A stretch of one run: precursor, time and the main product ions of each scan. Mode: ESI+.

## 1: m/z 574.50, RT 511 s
572.8664 8
572.3638 14
571.3567 6
570.3219 10
569.3145 28
566.3571 11
565.3611 38
564.3585 100
563.3599 7
562.3350 8
561.3276 5
560.3248 8
548.3346 18
547.3300 47
543.3038 9
177.1127 10
133.0859 17
89.0601 7

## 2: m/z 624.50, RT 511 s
622.3660 6
615.3441 6
614.3472 16
613.3442 49
610.3951 16
610.1900 5
609.3911 51
608.3870 100
605.3536 5
604.3549 15
593.3658 6
592.3654 27
591.3618 69
587.3307 10
221.1388 7
177.1138 16
133.0870 22
89.0598 9

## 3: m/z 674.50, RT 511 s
671.3160 16
670.3154 29
669.3123 100
666.7717 6
666.2730 12
656.2847 8
655.7859 19
655.2848 22
654.3466 8
653.3359 23
650.3930 8
602.3163 6
489.2339 14
418.1944 9
289.1522 9
177.1132 7
175.1058 9
133.0869 12

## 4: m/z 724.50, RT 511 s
716.3354 6
715.3372 21
714.3436 34
713.3371 100

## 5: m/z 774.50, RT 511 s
769.4587 32
767.8064 27
767.4700 71
767.1339 73
766.7977 65
766.4602 46
764.4458 27
762.4617 38
762.1398 43
761.8031 50
761.4667 63
759.3655 27
758.3702 42
757.3621 100
753.4484 49
752.9538 37
752.4653 27
752.1259 27

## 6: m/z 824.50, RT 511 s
817.4902 48
816.9886 36
816.4873 61
811.4922 59
810.5008 34
809.4940 38
808.9982 35
808.4954 57
807.4899 41
806.4858 47
805.4783 36
804.8280 54
804.4874 72
804.1581 70
803.8257 100
799.4902 37
798.4899 37
264.9307 36

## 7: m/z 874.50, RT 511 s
872.5264 7
872.0279 5
871.5313 4
870.5232 5
866.4159 19
865.4169 49
864.4137 100
864.0306 5
863.5202 5
863.4384 6
862.5234 4
855.5195 4
850.5193 4
846.3945 4
747.3298 5
690.3124 4
576.2692 6
418.1932 4

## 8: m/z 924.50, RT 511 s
922.4413 13
921.4476 43
920.4827 11
920.0724 13
919.5681 16
915.5424 9
914.5497 8
910.5242 7
909.5424 11
908.4443 24
907.4481 27
905.5452 8
905.3843 9
904.3776 28
903.3739 45
902.3678 100
713.3250 7
264.9355 7

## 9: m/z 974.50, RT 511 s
966.5614 47
965.5086 51
964.5640 47
962.5624 65
962.0809 49
960.5829 59
960.3877 57
960.0755 51
959.5396 94
959.3787 98
958.5427 54
958.0396 48
957.5417 45
954.5655 59
953.5380 96
951.5795 49
951.4850 100
950.5438 51

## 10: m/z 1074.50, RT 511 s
1072.4539 22
1072.0570 4
1071.5778 9
1070.6049 6
1069.6271 6
1069.1030 4
1068.6322 5
1060.3973 6
1059.4156 7
1058.4094 11
1056.6429 4
1055.6365 8
1054.6259 9
1054.4885 4
1053.4805 7
1052.4819 31
1051.4799 100
1050.4805 49

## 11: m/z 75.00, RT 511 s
72.0794 9
72.0457 6
70.0643 6
69.0452 41
68.0477 6
67.0519 6
65.0409 6
61.0351 12
60.0815 5
60.0416 5
59.0498 100
58.0644 3
58.0266 5
57.0666 3
53.0022 22
51.0236 3

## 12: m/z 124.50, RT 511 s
122.0958 9
121.0295 21
119.0872 12
118.0861 100
114.0939 7
106.0620 8
91.0544 15
84.0457 15
83.0592 7
77.0380 8
74.0665 8
73.0658 13
72.0808 12
69.0713 8
65.0388 16
59.0725 29
59.0506 25
58.0655 60

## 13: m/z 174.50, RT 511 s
165.0736 25
163.0369 43
162.1116 100
161.0700 29
157.0897 47
156.0798 28
155.1064 29
149.0234 54
135.0433 72
130.0307 83
110.0691 25
107.0485 34
103.0496 24
91.0528 28
88.0205 93
86.0060 39
84.9596 34
55.0531 28

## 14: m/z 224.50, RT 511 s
220.1827 22
217.1061 20
211.1441 23
205.1576 100
177.0537 17
173.0868 16
165.0540 32
161.0613 63
159.0632 19
149.0570 17
149.0201 85
121.0640 20
119.0507 24
107.0817 17
104.9985 74
93.0681 32
91.0516 31
77.0376 16

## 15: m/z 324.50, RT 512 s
316.1889 15
315.1456 11
314.1632 10
313.1577 40
309.1775 9
307.1308 10
301.1426 24
296.1869 14
290.1058 7
283.1862 8
273.1234 8
264.9306 8
177.1116 14
166.0876 10
133.0868 31
121.0841 13
120.0814 100
89.0603 26

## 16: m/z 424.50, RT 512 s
419.1996 81
418.1912 100
415.2545 72
413.2347 74
409.1714 57
407.1608 61
405.1617 56
399.2562 55
395.2203 46
273.1237 62
264.9314 60
263.0929 41
235.1081 52
232.9857 45
177.1110 41
175.0986 42
133.0838 86
89.0588 51

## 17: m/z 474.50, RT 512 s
461.2923 53
460.2983 41
459.2850 43
457.2681 32
452.2815 39
451.1987 38
446.1117 38
445.1198 86
444.2698 35
443.2831 54
435.2556 45
429.0869 76
342.0135 33
341.0153 100
264.9335 60
147.0655 31
133.0846 64
89.0582 34

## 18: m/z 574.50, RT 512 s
572.8638 9
572.3649 16
571.3561 7
570.3167 11
569.3130 34
566.3592 11
565.3620 34
564.3619 100
560.3338 10
549.3392 6
548.3356 18
547.3385 46
543.3040 10
489.2320 6
264.9346 7
177.1141 11
133.0867 15
89.0601 8

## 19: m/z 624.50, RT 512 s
622.3698 6
615.3409 6
614.3472 17
613.3463 49
610.3950 16
610.1843 8
609.3929 51
608.3868 100
605.3567 7
604.3546 13
593.3691 7
592.3657 21
591.3624 65
587.3285 12
221.1392 5
177.1136 16
133.0864 25
89.0601 10

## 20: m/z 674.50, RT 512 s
671.3106 18
670.3152 34
669.3133 100
666.2731 9
656.2896 6
655.7818 18
655.2859 22
654.3449 11
653.3386 24
650.3951 7
602.3198 7
489.2328 14
418.1953 10
289.1523 10
177.1127 8
175.1075 7
155.0720 5
133.0861 12

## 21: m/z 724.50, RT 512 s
716.3330 6
715.3365 18
714.3384 32
713.3339 100

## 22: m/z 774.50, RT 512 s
771.4765 28
769.4573 29
768.4683 25
767.8101 25
767.4749 75
767.1379 76
766.8040 62
766.4785 49
762.4639 29
762.1436 33
761.8116 48
761.4710 71
759.3889 45
757.3616 100
753.4592 33
752.4515 39
751.4519 29
264.9337 26

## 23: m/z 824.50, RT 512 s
819.4647 40
817.4929 39
816.4869 65
812.4866 38
811.4879 52
810.4992 51
809.4910 40
809.0016 35
808.4970 64
807.4861 45
806.4711 45
805.4818 33
804.4922 78
804.1618 100
803.8244 93
801.4829 35
798.8264 34
264.9341 36

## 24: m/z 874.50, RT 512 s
872.5355 12
869.5054 8
866.4214 15
865.4190 48
864.4151 100
864.0266 8
863.4336 11
857.5070 6
855.5059 5
850.5114 7
850.0308 5
849.5272 6
841.1952 5
747.3256 8
690.3134 7
576.2662 11
489.2269 7
264.9305 7

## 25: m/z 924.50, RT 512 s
922.4351 18
921.4396 43
920.5584 7
920.4693 16
920.0723 9
919.5596 11
915.5646 8
914.8902 7
914.5607 9
911.5320 9
909.4497 9
908.4548 11
907.4506 35
905.5507 8
905.3889 8
904.3713 32
903.3722 53
902.3691 100

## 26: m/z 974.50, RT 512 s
966.3489 37
966.0472 27
964.5584 25
961.5652 29
960.5834 43
960.4208 26
959.5571 44
959.3791 50
958.5296 41
958.0344 28
957.5758 26
954.5802 35
953.5659 31
952.4846 33
951.5665 33
951.4835 100
951.2302 26
264.9346 33

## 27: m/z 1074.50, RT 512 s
1072.4526 20
1071.7980 5
1071.6030 6
1070.5934 8
1069.6102 5
1069.1021 5
1068.5925 4
1059.4033 11
1058.4159 10
1057.5870 3
1056.6031 6
1055.6401 6
1054.6365 7
1053.4956 15
1053.1536 4
1052.4819 40
1051.4810 100
1050.4801 56

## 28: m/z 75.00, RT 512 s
72.0821 10
72.0472 6
70.0641 9
69.0443 21
61.0335 14
60.0781 5
60.0436 9
59.0496 100
58.8802 4
58.8613 4
58.0674 6
56.0502 4
55.0563 5
53.0405 5
53.0029 12
51.0231 3

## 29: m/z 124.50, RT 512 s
122.0949 6
121.0316 9
119.0799 6
118.0869 100
114.0680 5
108.0826 6
91.0551 7
73.0640 10
72.0818 24
70.0650 14
69.0704 8
65.0389 11
59.0725 21
59.0489 14
58.0655 53
58.0268 6
57.0592 5
56.0493 7

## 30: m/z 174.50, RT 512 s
163.1219 31
163.0377 40
162.1116 100
160.0883 34
158.0938 24
157.0906 27
155.1042 23
151.1073 29
149.0212 64
135.0434 75
130.0281 54
115.0530 25
103.0428 28
91.0533 36
88.0210 70
86.0047 28
73.0645 24
70.0635 24

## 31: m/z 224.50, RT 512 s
220.1819 43
217.1077 22
211.1422 21
205.1563 63
204.1036 22
173.0827 20
165.0527 53
161.0618 93
159.0656 22
154.1263 20
149.0223 88
142.0674 22
123.0782 18
104.9983 100
93.0680 48
91.0539 34
79.0538 19
77.0374 37

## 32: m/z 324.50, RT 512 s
316.1864 15
315.1429 10
314.1625 11
313.1573 32
307.1273 20
301.1408 14
296.6902 8
296.1824 15
290.1092 8
227.1194 6
197.9284 7
177.1139 10
166.0888 13
133.0866 25
121.0858 11
120.0818 100
105.0012 9
89.0598 24

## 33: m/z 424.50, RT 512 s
421.2367 62
418.1948 88
415.2520 100
413.2370 65
409.1907 64
405.1751 45
369.1181 52
331.1561 40
295.1080 55
273.1287 55
235.1109 49
232.9843 53
223.0725 66
221.0829 65
207.0329 70
175.1055 41
133.0847 100
89.0581 56

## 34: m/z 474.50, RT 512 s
461.2949 60
460.2849 36
459.2852 34
457.2635 47
454.2175 32
453.2137 40
451.2024 29
446.1210 46
445.1161 100
443.2758 54
435.2541 45
429.0901 81
341.0159 73
264.9332 57
248.9583 29
221.0820 32
133.0849 56
89.0604 28

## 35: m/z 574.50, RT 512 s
572.8680 16
572.3708 15
570.3276 7
569.3129 22
569.2680 6
566.3665 12
565.3650 39
564.3607 100
563.3604 7
562.3360 8
561.3406 6
560.3342 12
548.3391 16
547.3363 47
543.3061 8
177.1137 9
133.0872 16
89.0596 8

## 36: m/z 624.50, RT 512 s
622.3657 4
614.3434 14
613.3442 35
611.1799 5
610.3959 16
610.1876 8
609.3936 50
608.3871 100
605.3594 6
604.3525 13
593.3650 5
592.3654 21
591.3622 66
587.3260 11
221.1390 5
177.1122 14
133.0856 22
89.0592 9

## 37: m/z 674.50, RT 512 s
671.3075 19
670.3152 36
669.3123 100
666.7682 11
666.2728 13
656.2849 9
655.7820 22
655.2852 26
654.3390 8
653.3380 25
650.3945 11
602.3167 6
489.2329 15
418.1927 10
289.1511 8
177.1112 7
175.1062 8
133.0857 12

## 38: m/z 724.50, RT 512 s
716.3380 6
715.3392 19
714.3434 32
713.3378 100

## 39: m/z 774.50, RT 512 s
769.4598 27
767.8060 33
767.4802 91
767.1411 94
766.8086 63
766.4749 29
766.1381 27
763.4243 32
762.4727 35
762.1492 30
761.8104 61
761.4693 80
760.4756 30
758.3694 54
757.3597 100
752.4652 46
750.4332 28
264.9357 30

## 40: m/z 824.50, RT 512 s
824.4924 44
821.5097 31
818.4850 34
817.4880 40
816.4888 57
811.4904 44
809.4909 34
808.9991 34
808.8326 40
808.5056 71
807.9818 30
806.9708 33
804.8386 31
804.4871 87
804.1666 100
803.8253 71
803.5057 39
264.9363 43

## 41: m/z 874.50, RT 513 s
874.5028 6
872.5340 10
872.0278 7
870.5183 6
869.5073 7
866.4177 20
865.4154 52
864.4124 100
864.0321 7
863.4219 8
862.5083 8
860.4980 6
853.5007 6
850.0295 6
849.5197 6
841.5186 7
576.2693 6
264.9321 6

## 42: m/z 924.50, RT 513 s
922.4265 24
921.5582 10
921.4265 44
920.4708 13
920.0698 10
919.5582 16
915.5576 13
915.2357 11
910.5459 12
909.4660 13
908.4427 28
907.4594 37
907.2061 10
905.5560 11
904.3739 23
903.3715 68
902.3672 100
264.9330 11

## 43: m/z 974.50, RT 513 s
967.5162 24
966.3500 22
965.5294 28
963.4627 23
962.4626 41
961.5355 25
961.0813 21
959.5426 31
959.4034 24
958.5483 35
957.5617 22
956.5779 23
954.0876 27
953.5294 25
952.4935 46
951.4683 100
934.5851 22
264.9337 23

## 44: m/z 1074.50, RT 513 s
1072.4543 18
1071.5635 4
1070.6268 7
1069.6204 4
1060.4131 4
1059.4045 9
1058.4114 6
1055.6156 3
1054.6250 7
1053.4817 11
1052.4829 36
1052.0787 4
1051.4847 100
1050.4755 45
1050.2224 4
264.9360 3

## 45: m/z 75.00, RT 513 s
72.0802 4
69.0449 25
67.0525 5
65.0380 5
61.0365 14
60.0812 7
60.0508 20
59.0521 100
58.9976 3
58.8696 3
58.0640 3
58.0335 8
55.0536 4
53.0385 5
53.0014 24
52.0211 6

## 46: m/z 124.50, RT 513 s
122.0906 7
121.0273 14
119.0878 15
118.0850 100
117.0684 5
114.0870 9
91.0536 9
79.0530 7
77.0371 11
73.0611 8
72.0793 6
70.0640 6
67.0499 5
65.0374 18
59.0715 11
59.0483 15
58.0644 53
55.0553 6

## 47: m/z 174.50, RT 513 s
163.0370 55
162.1115 81
162.0533 40
152.0626 49
149.0205 67
135.1016 55
135.0428 48
134.0582 52
133.1001 43
130.0304 100
120.0805 41
107.0843 36
91.0539 48
88.0205 78
86.0052 35
79.0535 37
77.0381 36
70.0630 39

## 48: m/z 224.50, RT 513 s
220.1837 34
219.1757 26
206.1647 25
205.1612 78
204.1035 17
177.0546 28
165.0552 40
161.0632 75
159.0651 20
149.0232 100
131.0416 17
129.0720 20
121.0659 27
121.0306 17
120.0798 19
105.0013 82
93.0710 36
77.0389 24

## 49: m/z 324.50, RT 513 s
316.1812 25
314.1544 11
313.1571 32
307.1259 9
305.1615 8
301.1315 15
296.1860 17
283.1826 8
264.9333 11
261.1335 8
221.1396 12
177.1137 17
175.0927 7
166.0863 14
133.0860 33
121.0823 13
120.0808 100
89.0597 33

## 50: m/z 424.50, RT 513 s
418.1894 63
415.2508 64
414.2128 43
413.2408 100
411.1289 41
409.1909 75
407.1654 79
405.1624 49
399.2500 56
376.1926 45
341.0251 47
295.1011 87
264.9330 57
235.1052 42
232.9827 46
177.1098 45
149.0268 52
133.0842 80

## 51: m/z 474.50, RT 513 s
465.7868 34
461.3031 42
459.2883 36
457.2674 46
453.2112 40
451.2082 33
447.1255 29
446.1220 38
445.1224 96
435.2562 34
430.0897 29
429.0920 82
342.0201 39
341.0226 100
264.9330 56
147.0660 31
133.0865 61
89.0607 43

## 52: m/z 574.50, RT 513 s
572.8670 18
572.3586 29
571.3376 10
570.3318 10
569.3197 21
569.2644 8
566.3610 8
565.3580 34
564.3591 100
563.3632 6
562.3396 8
560.3298 9
548.3340 12
547.3324 43
543.3019 7
177.1106 15
133.0860 15
89.0596 8

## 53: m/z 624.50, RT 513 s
615.3412 5
614.3488 15
613.3424 48
611.1848 4
610.3949 17
610.1834 6
609.3927 50
609.3148 4
608.3863 100
605.3511 7
604.3558 14
593.3594 6
592.3641 23
591.3621 56
587.3276 10
177.1139 16
133.0864 23
89.0598 9

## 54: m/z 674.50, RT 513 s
671.3106 21
670.3167 35
669.3116 100
666.2724 8
657.3633 12
655.7770 15
655.2841 21
654.3433 13
653.4137 9
653.3396 24
652.4150 36
650.3959 7
635.3881 11
489.2331 12
418.1940 8
289.1536 8
177.1125 9
133.0865 13

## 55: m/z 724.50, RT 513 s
716.3369 6
715.3416 18
714.3460 33
713.3383 100

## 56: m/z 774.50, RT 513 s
771.4723 33
768.4615 30
767.8071 38
767.4702 57
767.1386 95
766.8040 63
766.4682 52
763.4553 33
762.4723 54
762.1383 63
761.8061 58
761.4626 63
758.3624 37
757.3579 100
753.4565 35
752.4528 45
751.4570 32
264.9334 35

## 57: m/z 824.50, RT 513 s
819.4662 41
817.4700 39
816.4819 64
815.4956 37
811.4776 55
810.4816 51
809.4812 42
808.4911 78
807.4825 49
806.4900 36
804.8257 38
804.4924 95
804.1613 100
803.8262 88
801.3942 47
798.4916 44
794.4896 38
264.9321 50

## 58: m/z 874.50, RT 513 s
872.8644 8
872.5361 8
869.8615 7
866.4149 20
865.4154 46
864.4138 100
864.0283 7
863.5168 6
863.0272 6
862.4916 7
854.4942 7
853.4796 7
851.5237 6
850.5195 6
841.5172 6
841.1934 6
576.2605 6
264.9315 6

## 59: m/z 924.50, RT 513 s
922.4343 31
921.4351 52
920.5626 13
920.4754 13
919.5615 16
915.5590 14
914.8967 14
914.5461 18
911.5281 13
909.4679 19
908.4507 23
907.4561 40
905.5433 17
904.5392 12
904.3619 24
903.3734 53
902.3666 100
264.9341 13

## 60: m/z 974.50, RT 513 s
967.5333 21
966.5875 24
963.4630 29
962.4554 36
961.5925 22
960.5730 24
960.3928 21
960.0770 24
959.5314 32
959.3952 29
959.0609 27
958.5328 19
957.5456 36
954.1044 19
953.4879 36
952.4878 36
951.9346 20
951.4828 100

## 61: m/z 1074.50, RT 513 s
1072.4502 20
1071.5865 4
1071.2915 4
1070.5872 5
1069.0961 5
1062.1207 5
1060.4119 4
1059.3918 10
1058.4066 7
1055.6389 6
1054.6226 6
1053.4971 12
1052.4811 38
1051.4769 100
1050.4750 57
1039.6418 4
763.3226 4
264.9310 6

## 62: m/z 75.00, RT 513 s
72.9960 7
70.0425 4
69.0438 15
61.0328 14
60.0448 8
59.0485 100
55.0125 4
53.0004 13

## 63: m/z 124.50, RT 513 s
122.0939 10
121.0295 10
119.0883 8
118.0850 100
115.0767 8
114.0635 7
108.0795 7
91.0540 9
79.0570 8
78.0378 6
77.0369 10
73.0626 12
72.0804 13
70.0641 10
65.0374 13
59.0705 23
59.0487 14
58.0637 64

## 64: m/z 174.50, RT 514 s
170.0959 41
163.0384 32
162.1121 80
162.0537 76
157.0898 44
155.1065 36
149.0213 55
135.0437 100
134.0596 71
133.0647 30
130.0309 50
115.0513 34
107.0471 30
105.0686 31
88.0205 53
86.0026 32
79.0524 43
67.0519 35

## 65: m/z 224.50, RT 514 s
219.1749 15
217.1090 19
214.0922 18
205.1593 76
194.1041 17
187.0732 16
177.0521 20
167.1027 19
165.0542 44
161.0620 36
159.0636 31
149.0230 100
145.1042 15
121.0280 16
105.0004 52
93.0698 28
91.0538 30
77.0353 16

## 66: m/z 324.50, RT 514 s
318.6971 12
318.1956 54
316.1818 22
314.1576 18
313.1562 43
307.1299 19
305.1556 12
301.1406 14
296.1842 25
273.1263 15
264.9309 22
221.1394 18
199.1243 12
177.1121 41
133.0846 67
121.0827 12
120.0794 100
89.0590 53

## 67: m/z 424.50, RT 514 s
422.2511 53
421.2277 62
421.1533 55
418.1966 71
415.2480 73
413.2449 100
409.1869 71
407.1570 87
403.1841 45
402.1982 61
399.2544 45
295.0979 54
264.9323 83
226.9771 44
223.0742 80
206.0470 46
149.0228 48
133.0858 44

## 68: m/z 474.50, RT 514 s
465.7748 36
462.1449 36
461.2960 51
459.2819 45
457.2619 91
453.3490 36
453.2089 54
451.1995 36
446.1230 42
445.1181 76
443.2724 35
435.2511 45
429.0884 67
369.1224 34
341.0168 100
264.9351 59
133.0848 61
89.0580 41

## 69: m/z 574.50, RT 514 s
572.8605 18
572.3609 33
571.3455 11
571.2617 12
569.3121 29
567.3616 8
566.3573 12
565.3625 45
564.3569 100
563.3470 8
562.3420 12
560.3274 15
548.3298 15
547.3258 42
543.3066 13
489.2256 9
177.1109 14
133.0842 15

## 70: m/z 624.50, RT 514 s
622.3635 5
614.3423 11
613.3411 34
611.1819 6
610.3892 15
610.1835 8
609.3882 48
608.3822 100
605.3562 5
604.3516 13
592.3593 23
591.3583 56
587.3229 8
355.0693 6
221.1377 5
177.1109 13
133.0848 21
89.0581 9

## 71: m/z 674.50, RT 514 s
671.3145 15
670.3161 28
669.3079 84
666.2729 8
658.3698 15
657.3681 45
655.7786 15
655.2824 21
654.4093 21
653.4133 48
652.4111 100
636.3840 15
635.3836 37
489.2302 14
418.1905 8
177.1113 12
133.0848 19
89.0584 8

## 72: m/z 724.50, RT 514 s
716.3406 6
715.3416 20
714.3416 33
713.3383 100

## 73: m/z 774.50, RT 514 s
769.4509 32
768.7637 35
767.8062 35
767.4694 55
767.1373 97
766.8011 61
766.4529 33
765.4590 31
763.4316 34
762.4752 34
762.1384 37
761.8074 67
761.4673 71
760.7952 34
759.3707 32
757.3570 100
752.4542 53
751.4448 40

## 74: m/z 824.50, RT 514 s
818.4803 37
816.4857 45
814.4861 30
812.4704 33
811.4904 44
809.4890 40
809.0015 35
808.4917 68
807.4853 43
804.8213 47
804.4858 89
804.1545 100
803.8217 90
803.4872 38
802.3903 31
801.3777 100
794.9936 29
264.9311 32

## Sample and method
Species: Homo sapiens
MS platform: TripleTOF 5600+
Sample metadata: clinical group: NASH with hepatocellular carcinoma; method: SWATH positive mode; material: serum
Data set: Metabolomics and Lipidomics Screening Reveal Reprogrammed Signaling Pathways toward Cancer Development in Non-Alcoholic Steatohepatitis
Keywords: NASH, HCC, Cancer, Metabolomics
Accession: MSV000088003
